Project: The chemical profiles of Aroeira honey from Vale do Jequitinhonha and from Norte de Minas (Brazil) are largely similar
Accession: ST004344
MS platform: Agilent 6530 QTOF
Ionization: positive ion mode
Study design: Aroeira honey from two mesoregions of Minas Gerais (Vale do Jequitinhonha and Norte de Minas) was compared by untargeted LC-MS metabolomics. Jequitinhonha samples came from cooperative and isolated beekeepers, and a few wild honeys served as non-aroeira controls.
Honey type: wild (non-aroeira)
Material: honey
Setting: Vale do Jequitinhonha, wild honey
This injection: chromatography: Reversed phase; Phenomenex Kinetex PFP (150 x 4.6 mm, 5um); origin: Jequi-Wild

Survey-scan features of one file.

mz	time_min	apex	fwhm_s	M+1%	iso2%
333.166	10.39	4.0e3	23	-	-
149.097	10.42	4.1e3	7	-	-
123.081	10.43	3.3e3	7	-	-
355.174	10.44	2.6e4	6	20	-
525.289	10.44	1.0e4	4	26	7
284.223	10.44	3.9e3	5	-	-
371.155	10.45	3.4e3	6	-	-
123.117	10.47	1.8e4	4	13	-
189.128	10.47	1.3e4	5	16	-
213.044	10.47	8.1e3	7	-	-
225.150	10.47	3.8e3	6	-	-
247.132	10.48	4.7e4	5	15	3
207.139	10.48	2.7e4	5	16	3
309.102	10.48	5.1e3	5	20	-
147.118	10.48	5.1e3	4	-	-
361.148	10.49	1.3e4	4	18	7
116.108	10.49	9.1e4	10	8	-
342.193	10.51	5.3e3	5	27	-
123.100	10.53	3.4e3	7	-	-
418.244	10.55	3.4e3	5	-	-
241.143	10.58	6.0e3	7	-	-
209.116	10.60	1.2e4	9	15	-
239.090	10.60	8.7e3	5	13	-
401.158	10.60	1.5e4	4	21	-
263.126	10.61	1.0e4	4	18	-
465.231	10.64	8.1e3	4	38	-
345.155	10.67	4.3e3	5	-	-
395.160	10.68	5.1e3	5	29	10
393.190	10.70	3.7e3	5	-	-
569.314	10.71	7.5e3	4	32	-
135.044	10.71	9.1e3	4	12	-
342.193	10.72	6.1e3	4	30	-
317.158	10.75	6.7e3	8	-	-
283.109	10.76	1.0e4	5	19	-
373.184	10.78	3.8e3	4	17	-
189.128	10.82	3.3e3	4	-	-
243.121	10.82	6.2e3	12	-	-
223.133	10.84	1.1e4	5	20	-
245.115	10.84	4.1e3	4	-	-
277.098	10.85	1.4e4	4	21	-
405.174	10.86	9.3e3	4	23	10
267.113	10.87	6.0e3	21	-	-
410.187	10.91	4.1e3	7	-	-
357.188	10.91	3.8e3	6	-	-
509.257	10.93	6.1e3	5	28	-
385.148	10.95	2.0e4	10	21	-
613.341	10.95	4.3e3	4	33	-
327.143	10.95	3.6e3	5	-	-
421.219	10.96	3.6e3	4	29	-
303.121	10.98	7.0e3	4	-	-
321.132	11.02	6.4e3	5	-	-
225.149	11.03	4.6e3	4	-	-
247.131	11.04	2.5e4	5	13	-
139.112	11.04	1.1e4	5	13	-
121.101	11.04	3.5e3	10	-	-
227.118	11.07	1.4e4	4	16	-
209.108	11.07	8.9e3	4	12	-
487.215	11.08	1.6e4	5	27	8
345.155	11.10	5.2e3	5	22	-
385.147	11.11	2.8e4	7	16	-
137.097	11.11	3.4e3	7	-	-
203.105	11.12	3.8e3	4	18	-
163.112	11.13	6.1e3	4	-	-
185.115	11.14	1.2e4	7	14	-
273.168	11.15	9.9e3	10	-	-
353.159	11.17	5.7e3	4	18	-
449.200	11.18	7.2e3	4	24	-
553.282	11.18	5.6e3	4	33	-
387.162	11.20	9.0e3	5	20	9
139.112	11.26	1.1e4	4	14	-
247.131	11.27	1.8e4	4	12	-
225.149	11.28	3.5e3	4	-	-
109.101	11.29	5.1e3	7	-	-
165.128	11.31	5.9e3	4	-	-
355.173	11.33	3.3e4	5	18	-
362.191	11.37	3.8e3	4	39	-
387.163	11.39	8.8e3	6	-	-
135.117	11.41	3.3e3	5	-	-
193.120	11.42	1.2e4	4	15	-
255.091	11.42	4.4e3	4	-	-
265.098	11.44	2.1e4	4	22	-
493.226	11.44	5.7e3	5	25	-
349.100	11.44	4.8e3	62	-	-
122.097	11.47	3.6e4	130	-	-
107.074	11.47	8.2e3	98	-	-
218.213	11.47	4.7e3	5	16	-
431.168	11.49	4.5e3	4	31	-
281.175	11.50	1.5e4	5	21	6
118.066	11.50	3.9e3	5	-	-
355.173	11.54	8.3e3	6	21	-
225.150	11.55	3.6e3	6	-	-
249.042	11.56	4.0e3	7	-	-
301.142	11.57	4.5e4	54	-	-
243.032	11.57	7.8e3	5	16	18
413.267	11.57	5.6e3	49	34	-
225.022	11.57	5.4e3	5	21	-
247.131	11.57	4.2e3	5	-	-
227.060	11.57	4.7e4	5	11	2
415.165	11.57	4.7e4	4	21	-
399.187	11.57	2.7e4	4	33	22
